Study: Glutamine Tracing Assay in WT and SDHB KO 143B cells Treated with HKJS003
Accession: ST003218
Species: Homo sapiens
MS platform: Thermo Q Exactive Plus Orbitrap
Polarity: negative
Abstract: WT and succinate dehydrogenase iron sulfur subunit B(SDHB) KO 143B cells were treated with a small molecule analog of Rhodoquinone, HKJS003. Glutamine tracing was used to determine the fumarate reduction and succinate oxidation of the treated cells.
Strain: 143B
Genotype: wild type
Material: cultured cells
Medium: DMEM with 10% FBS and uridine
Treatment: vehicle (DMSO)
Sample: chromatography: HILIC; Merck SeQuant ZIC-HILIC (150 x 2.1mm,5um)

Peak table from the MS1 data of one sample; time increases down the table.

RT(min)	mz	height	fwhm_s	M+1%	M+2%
10.64	161.913	5.4e4	10	-	-
10.66	266.901	2.2e5	12	-	-
10.66	194.901	7.2e4	10	-	-
10.68	166.974	2.1e5	12	-	-
10.68	88.987	1.1e5	25	-	-
10.68	104.024	9.2e4	15	-	-
10.68	220.084	6.2e4	4	-	-
10.68	215.093	5.7e4	16	-	-
10.68	222.078	5.6e4	4	-	-
10.68	218.104	5.2e4	6	-	-
10.71	172.105	6.9e4	17	-	-
10.74	588.076	7.9e4	10	49	11
10.76	275.089	1.3e5	9	9	-
10.78	622.177	2.9e5	10	-	-
10.78	307.578	1.5e5	10	-	-
10.78	668.064	1.2e5	12	-	-
10.78	237.871	8.3e4	26	-	-
10.78	259.013	5.9e4	19	-	-
10.78	308.076	1.3e5	9	-	-
10.80	621.180	2.0e5	9	-	-
10.80	673.081	2.0e5	12	-	-
10.80	305.069	1.4e5	7	35	-
10.80	224.094	7.9e4	23	-	-
10.80	215.093	7.0e4	15	-	-
10.80	141.066	6.7e4	26	-	-
10.80	158.054	6.3e4	9	-	-
10.80	149.060	5.6e4	22	-	-
10.80	179.071	5.2e4	16	-	-
10.81	261.073	2.4e5	12	6	-
10.81	674.078	1.8e5	13	54	23
10.81	623.174	1.6e5	9	31	11
10.81	614.157	1.5e5	10	-	-
10.81	667.066	1.1e5	13	-	-
10.81	669.062	1.1e5	12	37	-
10.83	273.002	2.8e5	10	4	-
10.83	229.046	1.9e5	13	8	-
10.83	213.089	1.7e5	36	-	-
10.83	615.154	1.5e5	10	-	-
10.83	672.083	1.3e5	13	-	-
10.83	620.171	1.2e5	10	-	-
10.83	372.927	9.5e4	8	-	-
10.83	182.047	8.0e4	35	-	-
10.83	404.044	7.4e4	10	-	-
10.83	679.095	6.9e4	15	-	-
10.83	219.007	6.2e4	29	-	-
10.83	164.115	5.5e4	28	-	-
10.83	678.097	6.8e4	15	-	-
10.85	275.018	3.3e5	20	-	-
10.85	345.025	1.1e5	10	-	-
10.85	138.970	1.1e5	17	-	-
10.85	216.981	9.2e4	19	-	-
10.85	252.915	8.9e4	10	-	-
10.85	182.964	8.1e4	36	-	-
10.85	217.073	6.6e4	25	-	-
10.85	187.073	6.4e4	6	-	-
10.86	370.969	1.9e5	7	-	-
10.88	132.019	1.1e5	36	-	-
10.88	97.958	1.0e5	10	-	-
10.88	190.062	8.8e4	16	-	-
10.88	98.966	8.6e4	120	-	-
10.88	153.030	8.2e4	10	-	-
10.88	137.046	8.2e4	9	-	-
10.88	189.041	7.3e4	10	-	-
10.88	212.057	7.0e4	23	-	-
10.88	130.050	6.8e4	44	-	-
10.88	372.985	1.2e5	9	6	-
10.90	196.923	2.0e5	7	-	-
10.90	94.003	1.2e5	6	-	-
10.90	197.885	1.1e5	9	-	-
10.90	254.904	7.6e4	10	-	-
10.91	602.911	8.2e4	13	-	-
10.91	261.836	6.1e4	4	-	-
10.93	216.909	4.1e5	12	-	-
10.93	118.941	3.1e5	13	-	-
10.93	402.996	2.0e5	16	-	-
10.93	216.919	1.6e5	16	-	-
10.93	179.882	1.1e5	6	-	-
10.93	150.001	6.9e4	23	-	-
10.93	117.068	6.0e4	6	-	-
10.93	266.116	5.3e4	6	-	-
10.93	504.931	4.0e5	13	25	18
10.95	550.937	1.4e5	14	23	15
10.95	357.913	1.3e5	7	36	-
10.95	155.036	1.1e5	9	-	-
10.95	219.088	6.6e4	9	-	-
10.95	274.965	6.4e4	9	-	-
10.95	115.029	6.2e4	6	-	-
10.95	168.102	6.0e4	6	-	-
10.95	156.066	5.4e4	9	-	-
10.95	353.900	1.5e5	7	32	27
10.97	251.962	2.2e5	13	26	-
11.02	112.011	2.5e5	19	-	-
11.02	299.007	1.8e5	28	30	-
11.02	87.035	1.6e5	13	-	-
11.02	86.032	1.1e5	13	-	-
11.02	290.945	1.1e5	17	-	-
11.02	186.961	1.0e5	16	-	-
11.02	197.036	9.5e4	14	-	-
11.02	294.959	8.2e4	17	-	-
11.02	136.039	6.4e4	32	-	-
11.02	211.134	5.4e4	9	-	-
11.02	187.073	5.2e4	9	-	-
11.05	132.028	4.0e5	12	-	-
11.05	113.014	3.5e5	22	-	-
11.05	294.994	2.2e5	35	-	-
11.05	107.037	8.4e4	6	-	-
11.05	130.058	7.9e4	58	-	-
11.05	376.984	7.8e4	26	37	-
11.05	89.014	7.0e4	16	-	-
11.05	200.173	6.8e4	90	-	-
11.05	293.998	6.8e4	26	-	-
11.05	451.973	5.6e4	12	-	-
11.07	184.954	1.6e5	19	-	-
11.09	372.971	1.0e5	25	-	-
11.09	297.000	7.8e4	29	-	-
11.09	80.010	7.7e4	20	-	-
11.09	163.039	7.0e4	61	-	-
11.09	198.040	6.2e4	9	-	-
11.09	91.930	6.1e4	22	-	-
11.09	298.004	5.8e4	36	-	-
11.12	197.082	7.2e4	28	-	-
11.12	118.004	5.3e4	9	-	-
11.14	143.036	8.0e4	14	-	-
11.14	187.964	7.3e4	19	-	-
11.14	218.068	6.9e4	14	-	-
11.14	123.030	6.8e4	25	-	-
11.17	398.956	5.2e4	23	-	-
11.19	168.990	9.9e4	16	-	-
11.19	340.993	9.6e4	19	-	-
11.19	182.964	9.0e4	113	-	-
11.19	458.949	6.5e4	27	-	-
11.19	183.138	6.5e4	29	-	-
11.19	139.014	5.2e4	14	-	-
11.22	94.003	1.6e5	13	-	-
11.22	76.003	8.5e4	14	-	-
11.22	133.065	8.4e4	240	-	-
11.22	84.019	7.7e4	14	-	-
11.22	604.071	7.3e4	13	59	17
11.22	104.024	7.1e4	16	-	-
11.22	140.034	6.0e4	22	-	-
11.22	172.105	5.3e4	15	-	-
11.22	97.003	5.3e4	14	-	-
11.22	102.987	5.2e4	9	-	-
11.22	481.978	1.4e5	15	-	-
11.24	482.976	2.7e5	14	-	-
11.24	360.971	2.5e5	25	-	-
11.24	251.968	9.7e4	7	-	-
11.24	176.935	8.3e4	72	-	-
11.24	190.062	6.6e4	10	-	-
11.26	504.945	5.2e4	20	-	-
11.29	161.913	6.7e4	7	-	-
11.31	369.000	1.3e5	19	7	-
11.31	238.910	5.5e4	7	-	-
11.34	203.057	1.1e5	9	-	-
11.34	143.035	8.6e4	10	-	-
11.34	117.045	8.2e4	20	-	-
11.34	132.039	7.3e4	38	-	-
11.34	217.073	7.3e4	10	-	-
11.34	141.066	6.5e4	23	-	-
11.34	187.073	6.3e4	7	-	-
11.34	144.019	6.1e4	6	-	-
11.34	172.070	5.9e4	9	-	-
11.34	220.084	5.8e4	6	-	-
11.34	130.050	5.7e4	35	-	-
11.36	115.014	1.4e5	7	-	-
11.36	265.148	9.6e4	3	-	-
11.36	218.068	8.8e4	10	-	-
11.36	129.029	8.7e4	9	-	-
11.36	84.019	7.5e4	7	-	-
11.36	182.047	7.5e4	7	-	-
11.36	90.026	7.1e4	103	-	-
11.36	212.057	7.1e4	7	-	-
11.36	149.054	6.9e4	25	-	-
11.36	163.051	6.6e4	6	-	-
11.36	158.054	6.6e4	17	-	-
11.36	180.077	6.3e4	7	-	-
11.36	192.077	5.3e4	6	-	-
11.36	168.102	5.2e4	14	-	-
11.36	102.018	5.2e4	13	-	-
11.38	115.029	6.6e4	13	-	-
11.41	131.081	1.5e5	16	-	-
11.41	197.039	9.2e4	12	-	-
11.41	254.913	6.2e4	41	-	-
11.41	140.071	5.8e4	23	-	-
11.41	174.012	5.2e4	10	-	-
11.48	216.928	1.4e5	85	-	-
11.48	136.961	5.7e4	41	-	-
11.48	164.115	5.3e4	26	-	-
11.51	118.050	7.0e4	17	-	-
11.51	219.007	6.2e4	17	-	-
11.51	93.000	5.4e4	22	-	-
11.55	143.035	8.9e4	6	-	-
11.55	218.068	7.6e4	6	-	-
11.58	338.049	1.4e5	43	-	-
11.58	422.088	9.1e4	12	16	-
11.58	141.066	5.2e4	9	-	-
11.58	375.038	2.1e5	42	-	-
11.58	343.066	7.8e4	45	-	-
11.63	401.993	1.0e5	42	-	-
11.65	407.010	6.0e4	39	-	-
